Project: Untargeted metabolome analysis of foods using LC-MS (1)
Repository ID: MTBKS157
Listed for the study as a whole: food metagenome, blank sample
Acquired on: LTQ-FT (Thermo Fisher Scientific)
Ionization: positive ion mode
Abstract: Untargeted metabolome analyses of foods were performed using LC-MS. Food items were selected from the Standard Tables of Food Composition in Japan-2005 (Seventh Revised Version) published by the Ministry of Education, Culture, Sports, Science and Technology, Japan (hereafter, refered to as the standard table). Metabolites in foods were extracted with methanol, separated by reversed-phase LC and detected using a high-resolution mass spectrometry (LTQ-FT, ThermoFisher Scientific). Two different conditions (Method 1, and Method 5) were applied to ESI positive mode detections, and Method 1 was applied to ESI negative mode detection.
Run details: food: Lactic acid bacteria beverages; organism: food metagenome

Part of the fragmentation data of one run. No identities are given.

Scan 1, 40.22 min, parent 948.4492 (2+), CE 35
840.641 / 100
1393.438 / 85
503.370 / 54
1375.594 / 49
390.246 / 48
1394.876 / 42
1394.259 / 35
867.754 / 31
825.484 / 30
763.487 / 30
930.555 / 28
1376.639 / 27
1838.526 / 18
1843.423 / 18
774.666 / 18
1488.684 / 17
1177.467 / 16
1133.315 / 16
1147.753 / 15
1506.706 / 15
1692.096 / 15
826.129 / 15
858.569 / 14
1257.667 / 14
1882.213 / 13
1297.791 / 13
961.418 / 12
786.510 / 12
1875.421 / 12
1189.193 / 11
799.663 / 11
1709.490 / 10
1797.031 / 10
832.191 / 10
1884.814 / 10
850.283 / 10

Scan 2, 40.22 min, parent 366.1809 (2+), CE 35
582.358 / 100
564.340 / 27
357.275 / 24
348.243 / 18
149.971 / 17
235.082 / 17
435.340 / 12
384.117 / 12
297.119 / 11
583.480 / 9
343.250 / 8
319.130 / 7
342.329 / 5
497.345 / 4
132.917 / 3
417.364 / 2

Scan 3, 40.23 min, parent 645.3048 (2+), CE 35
827.379 / 100
884.394 / 44
463.137 / 40
406.204 / 24
674.371 / 16
435.234 / 14
616.461 / 11
836.121 / 9
388.139 / 9
563.382 / 8
627.353 / 8
350.137 / 7
1157.646 / 5
591.094 / 4
631.605 / 4
730.374 / 4
573.288 / 4
810.269 / 3
560.489 / 3
843.924 / 3
765.075 / 3
633.143 / 3
584.914 / 3
868.351 / 3
543.682 / 3
712.986 / 3
887.099 / 3
311.877 / 3
772.619 / 3
536.849 / 3
941.648 / 2
809.238 / 2
805.257 / 2
771.811 / 2
537.744 / 2
622.596 / 2

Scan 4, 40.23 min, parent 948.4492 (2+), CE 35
1394.595 / 100
1892.519 / 71
840.771 / 64
503.238 / 52
1376.619 / 45
1837.104 / 43
931.344 / 37
841.752 / 37
1867.721 / 32
1395.723 / 32
1847.561 / 31
826.091 / 30
390.246 / 29
1393.684 / 26
1845.708 / 21
763.253 / 20
1133.396 / 20
867.983 / 20
1134.691 / 19
504.381 / 18
859.065 / 17
847.064 / 16
1177.507 / 16
1375.590 / 15
1377.734 / 14
1507.871 / 13
1358.323 / 13
1788.039 / 13
775.622 / 12
1849.803 / 12
601.362 / 11
1178.353 / 11
1859.695 / 11
898.788 / 11
1889.967 / 10
1147.897 / 10

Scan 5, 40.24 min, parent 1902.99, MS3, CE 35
1871.450 / 100
1845.779 / 95
1738.029 / 80
1852.578 / 73
1873.747 / 64
1814.965 / 39
1879.030 / 37
1887.144 / 37
1894.117 / 36
1884.887 / 35
1851.395 / 32
1868.194 / 31
1866.625 / 31
1803.781 / 30
1848.639 / 17
1824.148 / 17
1849.937 / 16
1844.985 / 16
1786.238 / 14
1756.134 / 14
1869.064 / 11
1772.969 / 10
1826.848 / 10
1855.702 / 10
1870.197 / 10
1749.765 / 10
1877.705 / 9
1898.655 / 8
1841.502 / 8
1891.135 / 7
1896.951 / 7
1875.024 / 6
1838.243 / 6
1824.924 / 5
1776.428 / 5
1345.778 / 5

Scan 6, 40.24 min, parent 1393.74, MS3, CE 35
1375.836 / 100
1147.470 / 36
1195.774 / 34
1177.491 / 27
991.992 / 23

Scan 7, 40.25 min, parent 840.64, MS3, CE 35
503.243 / 100
390.407 / 95
747.537 / 62
746.360 / 57
719.312 / 25
389.290 / 21
458.081 / 20
338.375 / 15
504.430 / 14
657.288 / 13
392.247 / 9
251.365 / 9
373.156 / 9

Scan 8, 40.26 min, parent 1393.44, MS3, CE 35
1362.185 / 100
697.256 / 61

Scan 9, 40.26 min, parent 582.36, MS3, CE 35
564.334 / 100
554.299 / 22
451.260 / 15
536.394 / 6
348.220 / 5
469.238 / 4
235.167 / 3
537.443 / 3
320.286 / 2
435.482 / 2

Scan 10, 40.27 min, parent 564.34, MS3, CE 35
451.344 / 100
536.498 / 24
480.751 / 8
145.507 / 4
296.162 / 3
518.199 / 3
302.322 / 3

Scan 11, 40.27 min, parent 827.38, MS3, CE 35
616.257 / 100
810.313 / 97
484.424 / 39
695.241 / 29
799.960 / 27
354.949 / 18
660.804 / 18
243.857 / 16
730.268 / 12
566.519 / 11
466.059 / 10
598.796 / 9
659.738 / 9
728.337 / 8
394.302 / 7
549.056 / 6
619.769 / 5
791.101 / 4
678.251 / 3

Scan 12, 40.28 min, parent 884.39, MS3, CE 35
866.486 / 100
706.980 / 93
867.403 / 91
839.370 / 52
865.844 / 47
735.496 / 42
736.511 / 39
497.323 / 37
771.681 / 24
690.369 / 24
753.266 / 21
638.814 / 19
535.582 / 15
668.414 / 13
632.495 / 13
751.483 / 11
588.749 / 10
275.997 / 9
377.838 / 7

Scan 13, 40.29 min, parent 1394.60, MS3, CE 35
1082.593 / 100
1376.069 / 91
1189.503 / 47
1177.844 / 21

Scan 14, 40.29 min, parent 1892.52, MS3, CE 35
1884.852 / 100
1879.060 / 54
1888.717 / 53
1831.109 / 52
1861.666 / 35
1889.525 / 31
1775.791 / 27
1857.091 / 23
1886.219 / 20
1844.789 / 20
1790.355 / 18
1795.614 / 18
1879.748 / 18
1871.948 / 16
1881.812 / 16
1451.998 / 16
1746.156 / 13
1825.189 / 11
1819.183 / 10
1839.120 / 10
1822.785 / 9
1815.194 / 9
1716.337 / 8
1859.497 / 8
1887.178 / 6
1866.599 / 6
915.355 / 6
1325.800 / 6
1890.212 / 6
1817.841 / 6
1820.456 / 5
1663.960 / 5
1842.638 / 5
1737.371 / 5
1823.698 / 4
1870.870 / 4

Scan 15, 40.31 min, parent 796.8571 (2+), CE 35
1043.520 / 100
550.251 / 36
971.590 / 24
1156.827 / 19
1025.382 / 14
532.248 / 14
761.333 / 12
622.279 / 9
832.522 / 9
437.158 / 8
522.181 / 7
419.193 / 6
778.822 / 5
1023.877 / 5
715.165 / 5
779.542 / 5
1358.596 / 5
496.227 / 4
953.485 / 4
774.739 / 4
1244.721 / 3
989.208 / 3
757.327 / 3
771.028 / 3
940.049 / 3
642.306 / 2
1427.784 / 2
402.118 / 2
504.174 / 2
766.625 / 2
514.334 / 2
565.286 / 2
516.053 / 2
487.282 / 2

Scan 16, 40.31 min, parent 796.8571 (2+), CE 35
1043.512 / 100
550.201 / 51
532.226 / 19
1156.548 / 17
971.439 / 17
832.433 / 14
1044.663 / 14
779.360 / 14
761.391 / 13
622.330 / 13
1026.653 / 9
1025.486 / 8
1157.693 / 7
972.402 / 6
953.924 / 6
551.291 / 4
437.145 / 4
715.775 / 4
522.231 / 4
1115.918 / 3
419.178 / 3
1024.274 / 3
1445.423 / 2
1358.639 / 2
950.323 / 2
504.083 / 2
759.877 / 2
833.450 / 2
605.484 / 2
523.592 / 2
950.987 / 2

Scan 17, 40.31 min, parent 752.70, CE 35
341.224 / 100
621.966 / 31
671.427 / 14
488.343 / 14
639.273 / 12
342.284 / 10
244.212 / 10
739.148 / 9
622.894 / 6
741.257 / 5
704.109 / 5
518.187 / 5
697.807 / 4
670.505 / 4
672.115 / 4
548.296 / 3
639.901 / 3
619.272 / 3
665.949 / 3
743.779 / 2
718.520 / 2
713.797 / 2
737.666 / 2
708.952 / 2
623.896 / 2

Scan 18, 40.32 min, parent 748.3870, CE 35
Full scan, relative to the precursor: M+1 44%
617.446 / 100
421.221 / 92
328.285 / 69
457.282 / 66
730.399 / 56
713.170 / 21
439.295 / 17
731.303 / 17
715.385 / 12
292.112 / 11
230.929 / 10
705.684 / 7
581.937 / 7
724.895 / 7
518.311 / 7
738.966 / 6
550.059 / 6
600.277 / 6
443.117 / 5
701.039 / 5
667.705 / 5
407.469 / 5
589.350 / 5
501.385 / 5
599.283 / 5
320.292 / 5
275.140 / 4
403.360 / 4
471.208 / 4
585.110 / 4
685.313 / 3
247.283 / 3
694.904 / 3
653.329 / 3
699.104 / 3
688.866 / 2

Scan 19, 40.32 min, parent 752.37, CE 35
341.211 / 100
621.807 / 23
728.794 / 16
737.483 / 14
671.782 / 14
742.263 / 13
488.375 / 10
622.444 / 10
704.052 / 9
619.103 / 7
542.506 / 6
709.828 / 6
244.203 / 5
713.909 / 5
654.788 / 5
734.263 / 5
708.913 / 4
653.816 / 4
517.424 / 4
639.523 / 4
646.499 / 4
633.194 / 3
659.952 / 3
620.386 / 3
610.357 / 3
573.356 / 3
342.199 / 3
703.434 / 3
722.473 / 3
328.361 / 2
677.054 / 2
715.861 / 2
602.116 / 2
476.234 / 2
548.386 / 2
735.577 / 2

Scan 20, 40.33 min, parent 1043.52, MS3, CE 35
832.461 / 100
1025.502 / 20
1008.444 / 11
1026.406 / 11
896.498 / 9
879.511 / 6
809.496 / 5
878.898 / 4
604.051 / 4
963.327 / 4
553.324 / 4
677.675 / 4
814.399 / 4
843.890 / 4
685.515 / 4
298.477 / 3
309.217 / 3
764.710 / 3
549.355 / 3
914.740 / 3
581.074 / 3
791.433 / 3
633.224 / 3
404.999 / 3
861.702 / 3
466.456 / 2
701.475 / 2
946.339 / 2
391.393 / 2

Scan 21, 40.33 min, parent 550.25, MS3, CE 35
532.233 / 100
419.009 / 23
503.930 / 19
437.238 / 14
463.363 / 11
514.001 / 8
434.834 / 7
522.336 / 7
435.739 / 6
299.308 / 6
350.384 / 5
402.035 / 5
322.231 / 4
201.048 / 4
294.273 / 3
417.166 / 3
487.167 / 3
315.761 / 2
330.020 / 2

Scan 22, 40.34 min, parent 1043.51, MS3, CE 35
832.407 / 100
1025.475 / 29
1026.580 / 22
861.446 / 11
566.612 / 9
792.177 / 8
581.528 / 8
667.378 / 7
879.633 / 7
896.418 / 7
622.280 / 7
479.486 / 7
946.587 / 7
462.384 / 6
809.301 / 6
815.288 / 6
695.488 / 6
814.383 / 6
548.391 / 5
639.998 / 4
685.539 / 4
878.307 / 3
757.302 / 3
457.369 / 3
422.232 / 3
668.255 / 2
549.285 / 2
394.070 / 2
914.694 / 2
563.221 / 2
660.560 / 2
775.283 / 2

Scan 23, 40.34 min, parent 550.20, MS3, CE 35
532.187 / 100
522.214 / 17
419.223 / 9
504.180 / 9
514.213 / 6
437.187 / 5
401.203 / 3
298.155 / 3
504.973 / 2
332.276 / 2

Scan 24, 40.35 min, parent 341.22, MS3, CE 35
244.153 / 100
147.142 / 17
126.065 / 7
92.617 / 6
324.265 / 5
130.008 / 3
213.181 / 3

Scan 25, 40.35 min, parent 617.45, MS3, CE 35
599.311 / 100
437.214 / 84
421.244 / 71
589.202 / 65
600.379 / 62
488.344 / 42
442.992 / 27
436.534 / 25
571.895 / 24
471.235 / 23
223.111 / 18
280.033 / 18
409.184 / 17
572.573 / 13
307.610 / 10
502.360 / 10
355.168 / 9
360.373 / 9
555.404 / 9
258.157 / 9
292.002 / 9
527.325 / 9
263.313 / 7
554.385 / 7
506.371 / 7
404.199 / 7
376.205 / 7
518.319 / 6
583.192 / 6
509.207 / 6
419.301 / 6
391.281 / 6
489.191 / 5
460.308 / 5
573.396 / 5
378.386 / 5

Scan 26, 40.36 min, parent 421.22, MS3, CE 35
292.164 / 100
404.320 / 45
275.235 / 25
403.600 / 24
393.038 / 18
376.409 / 10
297.125 / 8
387.140 / 7
386.256 / 6
320.144 / 5
274.304 / 4
257.113 / 4
258.146 / 4
293.426 / 4
320.994 / 3
362.493 / 3
147.800 / 3
135.905 / 3
340.278 / 3
259.241 / 2
307.917 / 2
368.170 / 2

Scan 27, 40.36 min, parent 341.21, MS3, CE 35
244.207 / 100
324.183 / 31
146.983 / 15
213.238 / 12
227.281 / 8
195.031 / 7
323.308 / 6
272.162 / 2

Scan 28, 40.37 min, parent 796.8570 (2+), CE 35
1043.572 / 100
550.249 / 40
971.523 / 19
1156.535 / 14
832.520 / 12
532.292 / 12
761.309 / 11
1025.442 / 10
622.238 / 10
1026.518 / 8
779.280 / 8
419.188 / 5
522.346 / 5
1023.297 / 4
504.122 / 4
1358.598 / 4
1445.645 / 4
437.201 / 3
946.407 / 2
604.307 / 2

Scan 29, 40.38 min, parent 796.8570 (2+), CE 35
1043.477 / 100
550.250 / 42
971.470 / 19
1156.512 / 15
832.413 / 15
532.247 / 15
1044.534 / 14
761.330 / 13
622.298 / 13
437.144 / 7
1025.522 / 6
778.978 / 6
1026.563 / 6
1358.521 / 5
419.146 / 4
972.600 / 4
1157.583 / 4
779.619 / 3
522.385 / 3
723.508 / 3
604.223 / 3
1244.754 / 3
1445.542 / 2
743.403 / 2

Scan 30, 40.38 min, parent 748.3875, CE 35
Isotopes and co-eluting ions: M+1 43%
617.391 / 100
421.238 / 66
328.223 / 62
457.255 / 46
730.382 / 39
439.287 / 17
292.130 / 15
589.436 / 13
712.862 / 9
731.190 / 8
518.267 / 6
404.041 / 6
713.591 / 6
705.298 / 5
274.965 / 5
437.204 / 4
736.593 / 3
599.448 / 3
355.411 / 3
308.181 / 3
231.138 / 3
257.993 / 3
582.294 / 3
279.777 / 3
572.025 / 2
326.185 / 2

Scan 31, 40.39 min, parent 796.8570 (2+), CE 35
1043.514 / 100
550.301 / 48
1044.514 / 46
971.409 / 15
1156.533 / 15
622.296 / 13
532.289 / 13
551.251 / 13
832.397 / 13
761.338 / 10
1157.615 / 9
1026.541 / 8
779.324 / 8
972.504 / 7
1025.458 / 7
437.168 / 6
522.357 / 5
1027.546 / 5
419.193 / 4
1358.595 / 4
504.228 / 4
723.903 / 3
533.307 / 3
833.434 / 3
723.295 / 3
1359.703 / 3
762.424 / 3
604.293 / 2
1271.660 / 2
623.424 / 2
605.339 / 2

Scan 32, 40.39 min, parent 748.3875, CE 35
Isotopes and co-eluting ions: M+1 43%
618.319 / 100
617.301 / 83
328.242 / 71
421.199 / 69
457.262 / 63
731.413 / 57
422.238 / 42
458.295 / 32
730.370 / 29
329.362 / 26
292.167 / 15
732.471 / 13
439.257 / 9
714.482 / 8
713.541 / 8
404.318 / 7
440.319 / 5
231.187 / 5
600.234 / 5
735.574 / 5
590.216 / 5
293.274 / 4
405.146 / 4
599.331 / 4
274.899 / 4
589.410 / 4
437.182 / 3
387.367 / 3
695.457 / 3
518.338 / 3
601.421 / 2
438.435 / 2
247.191 / 2

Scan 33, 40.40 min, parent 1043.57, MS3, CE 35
832.519 / 100
1025.444 / 21
1026.546 / 16
695.396 / 11
622.298 / 7
878.453 / 7
484.406 / 7
814.423 / 6
809.343 / 6
678.447 / 6
879.395 / 5
860.597 / 4
775.626 / 4
551.886 / 4
773.936 / 4
677.201 / 4
843.570 / 3
997.525 / 3
896.596 / 3
797.280 / 3
308.976 / 3
531.123 / 3
548.524 / 3
563.242 / 3
791.048 / 2
972.874 / 2
565.998 / 2

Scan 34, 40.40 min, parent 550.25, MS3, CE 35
532.268 / 100
419.104 / 31
350.224 / 21
437.297 / 17
504.181 / 12
522.372 / 12
514.430 / 9
330.201 / 8
348.219 / 5
487.086 / 5
235.239 / 4
515.339 / 4
288.262 / 4
447.189 / 4
349.547 / 3
505.418 / 2
285.397 / 2

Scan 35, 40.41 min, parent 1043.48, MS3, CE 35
832.428 / 100
1026.537 / 20
1025.450 / 18
604.379 / 8
878.640 / 7
622.397 / 7
809.539 / 6
896.437 / 6
814.525 / 6
946.404 / 6
668.505 / 5
598.266 / 5
1008.455 / 4
695.375 / 4
660.532 / 4
566.300 / 4
1007.388 / 3
879.567 / 3
677.356 / 3
462.393 / 3
484.469 / 3
815.644 / 3
774.444 / 3
605.522 / 3
547.557 / 2
1009.495 / 2
929.493 / 2
861.361 / 2
667.458 / 2
640.388 / 2
422.311 / 2

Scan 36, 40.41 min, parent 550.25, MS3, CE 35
532.230 / 100
522.354 / 19
504.129 / 15
419.203 / 15
350.276 / 8
437.081 / 8
298.064 / 7
486.017 / 6
391.226 / 5
332.271 / 5
514.090 / 5
385.615 / 5
348.119 / 4
322.335 / 4
487.240 / 4
288.221 / 3
367.313 / 3
330.179 / 3

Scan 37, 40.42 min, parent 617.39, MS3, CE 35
589.223 / 100
599.310 / 99
600.279 / 92
437.348 / 86
471.038 / 66
409.201 / 50
421.244 / 45
488.383 / 35
443.151 / 33
572.544 / 32
506.416 / 31
292.159 / 31
548.405 / 28
355.048 / 27
404.225 / 23
436.715 / 23
258.032 / 20
582.110 / 20
391.483 / 19
275.133 / 14
573.594 / 14
571.627 / 14
530.519 / 13
426.227 / 10
419.185 / 10
376.418 / 9
360.385 / 8
401.360 / 8
475.338 / 8
337.876 / 7
403.460 / 7
460.300 / 7
489.360 / 7
536.764 / 6
496.824 / 6
342.706 / 5

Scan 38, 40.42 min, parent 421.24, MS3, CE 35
292.057 / 100
404.266 / 97
403.441 / 28
275.084 / 27
393.073 / 13
376.462 / 11
274.337 / 11
136.018 / 7
180.900 / 6
375.851 / 6
293.131 / 5
258.367 / 4
240.277 / 4
280.203 / 4
147.032 / 4
341.280 / 3
368.058 / 3
248.132 / 3

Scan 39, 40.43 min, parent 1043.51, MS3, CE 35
832.420 / 100
1025.506 / 23
1026.578 / 17
422.373 / 8
814.377 / 7
896.482 / 7
1008.536 / 7
1007.489 / 6
809.576 / 6
695.220 / 5
879.496 / 5
861.060 / 5
598.279 / 4
1009.616 / 4
678.470 / 3
622.311 / 3
581.328 / 3
946.582 / 3
764.326 / 3
815.457 / 3
677.448 / 3
878.673 / 3
756.353 / 2
791.248 / 2
604.370 / 2
746.374 / 2
990.490 / 2
394.225 / 2
685.405 / 2

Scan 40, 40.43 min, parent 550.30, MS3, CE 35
532.226 / 100
350.208 / 17
522.408 / 16
419.239 / 15
504.140 / 12
514.377 / 7
418.606 / 6
437.363 / 6
400.959 / 5
385.394 / 5
413.151 / 3
332.202 / 3
367.238 / 3
465.503 / 2
495.786 / 2
235.009 / 2
